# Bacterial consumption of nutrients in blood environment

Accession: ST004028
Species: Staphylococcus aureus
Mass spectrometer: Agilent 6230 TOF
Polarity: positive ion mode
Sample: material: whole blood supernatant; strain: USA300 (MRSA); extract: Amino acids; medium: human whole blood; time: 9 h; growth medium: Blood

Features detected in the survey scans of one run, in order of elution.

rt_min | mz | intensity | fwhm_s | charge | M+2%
1.47 | 336.324 | 1.2e4 | 25 | - | -
1.47 | 342.338 | 1.1e4 | 14 | - | -
1.47 | 340.350 | 1.0e4 | 10 | - | -
1.47 | 244.191 | 9.8e3 | 10 | - | -
1.47 | 421.356 | 9.4e3 | 12 | - | -
1.47 | 587.549 | 9.4e3 | 11 | - | -
1.47 | 407.338 | 9.1e3 | 10 | - | -
1.47 | 92.072 | 8.6e3 | 7 | - | -
1.49 | 531.391 | 2.2e4 | 19 | - | -
1.49 | 517.364 | 1.4e4 | 7 | - | -
1.49 | 526.433 | 1.1e4 | 6 | - | -
1.49 | 256.176 | 1.1e4 | 6 | - | -
1.49 | 488.357 | 1.1e4 | 8 | - | -
1.50 | 487.363 | 2.6e4 | 25 | - | -
1.50 | 575.416 | 2.5e4 | 12 | - | -
1.50 | 236.123 | 1.9e4 | 10 | - | -
1.50 | 596.275 | 1.9e4 | 26 | - | -
1.50 | 385.213 | 1.6e4 | 8 | - | -
1.50 | 539.354 | 1.6e4 | 9 | - | -
1.50 | 473.348 | 1.6e4 | 20 | - | -
1.50 | 76.046 | 1.5e4 | 30 | - | -
1.50 | 385.295 | 1.4e4 | 20 | - | -
1.50 | 513.500 | 1.4e4 | 21 | - | -
1.50 | 570.456 | 1.4e4 | 37 | - | -
1.50 | 444.338 | 1.4e4 | 35 | - | -
1.50 | 505.407 | 1.3e4 | 10 | - | -
1.50 | 561.399 | 1.3e4 | 13 | - | -
1.50 | 629.298 | 1.2e4 | 29 | - | -
1.50 | 242.108 | 1.0e4 | 6 | - | -
1.50 | 421.238 | 8.7e3 | 7 | - | -
1.50 | 381.207 | 8.0e3 | 29 | - | -
1.52 | 243.140 | 3.4e4 | 8 | - | -
1.52 | 270.318 | 2.4e4 | 9 | - | -
1.52 | 239.227 | 2.1e4 | 6 | - | -
1.52 | 298.290 | 2.0e4 | 7 | - | -
1.52 | 486.115 | 1.9e4 | 12 | - | -
1.52 | 303.166 | 1.7e4 | 6 | - | -
1.52 | 445.086 | 1.1e4 | 9 | - | -
1.52 | 540.331 | 1.1e4 | 28 | - | -
1.52 | 156.138 | 1.0e4 | 11 | - | -
1.52 | 501.375 | 1.0e4 | 16 | - | -
1.52 | 580.316 | 9.8e3 | 31 | - | -
1.52 | 540.430 | 9.5e3 | 7 | - | -
1.52 | 310.314 | 7.6e3 | 10 | - | -
1.54 | 387.157 | 3.8e4 | 3 | - | -
1.54 | 251.188 | 3.5e4 | 14 | - | -
1.54 | 389.255 | 3.4e4 | 6 | - | -
1.54 | 584.267 | 3.3e4 | 7 | - | -
1.54 | 212.148 | 2.9e4 | 15 | - | -
1.54 | 300.294 | 2.7e4 | 6 | - | -
1.54 | 452.374 | 2.3e4 | 5 | - | -
1.54 | 182.192 | 2.2e4 | 10 | - | -
1.54 | 298.348 | 2.2e4 | 6 | - | -
1.54 | 339.210 | 2.1e4 | 10 | - | -
1.54 | 218.106 | 2.0e4 | 17 | - | -
1.54 | 230.250 | 2.0e4 | 9 | - | -
1.54 | 454.387 | 1.8e4 | 5 | - | -
1.54 | 288.289 | 1.8e4 | 11 | - | -
1.54 | 200.238 | 1.7e4 | 9 | - | -
1.54 | 304.301 | 1.6e4 | 8 | - | -
1.54 | 53.003 | 1.6e4 | 33 | - | -
1.54 | 284.165 | 1.6e4 | 4 | - | -
1.54 | 202.112 | 1.5e4 | 9 | - | -
1.54 | 406.216 | 1.5e4 | 6 | - | -
1.54 | 413.049 | 1.5e4 | 11 | - | -
1.54 | 141.134 | 1.3e4 | 7 | - | -
1.54 | 328.112 | 1.3e4 | 4 | - | -
1.54 | 90.087 | 1.3e4 | 29 | - | -
1.54 | 273.262 | 1.3e4 | 7 | - | -
1.54 | 493.021 | 1.3e4 | 11 | - | -
1.54 | 596.379 | 1.1e4 | 20 | - | -
1.54 | 287.275 | 1.1e4 | 7 | - | -
1.54 | 514.303 | 1.1e4 | 7 | - | -
1.54 | 207.172 | 1.1e4 | 5 | - | -
1.54 | 248.239 | 9.9e3 | 7 | - | -
1.54 | 469.115 | 7.8e3 | 5 | - | -
1.55 | 331.213 | 3.8e4 | 7 | - | -
1.55 | 214.255 | 3.6e4 | 11 | - | -
1.55 | 490.320 | 2.6e4 | 11 | - | -
1.55 | 136.113 | 2.5e4 | 20 | - | -
1.55 | 310.981 | 2.2e4 | 7 | - | -
1.55 | 314.308 | 1.9e4 | 28 | - | -
1.55 | 242.286 | 1.9e4 | 11 | - | -
1.55 | 228.031 | 1.9e4 | 4 | - | -
1.55 | 319.164 | 1.8e4 | 8 | - | -
1.55 | 215.170 | 1.7e4 | 7 | - | -
1.55 | 312.365 | 1.6e4 | 8 | - | -
1.55 | 358.271 | 1.6e4 | 4 | - | -
1.55 | 228.268 | 1.5e4 | 7 | - | -
1.55 | 506.478 | 1.4e4 | 16 | - | -
1.55 | 372.188 | 1.4e4 | 6 | - | -
1.55 | 144.172 | 1.4e4 | 21 | - | -
1.55 | 308.133 | 1.2e4 | 9 | - | -
1.55 | 326.956 | 1.1e4 | 7 | - | -
1.55 | 235.207 | 1.0e4 | 8 | - | -
1.55 | 263.236 | 8.7e3 | 10 | - | -
1.55 | 524.371 | 7.8e3 | 8 | - | -
1.55 | 677.338 | 7.2e3 | 249 | - | -
1.57 | 287.166 | 3.6e4 | 5 | - | -
1.57 | 131.962 | 2.7e4 | 7 | - | -
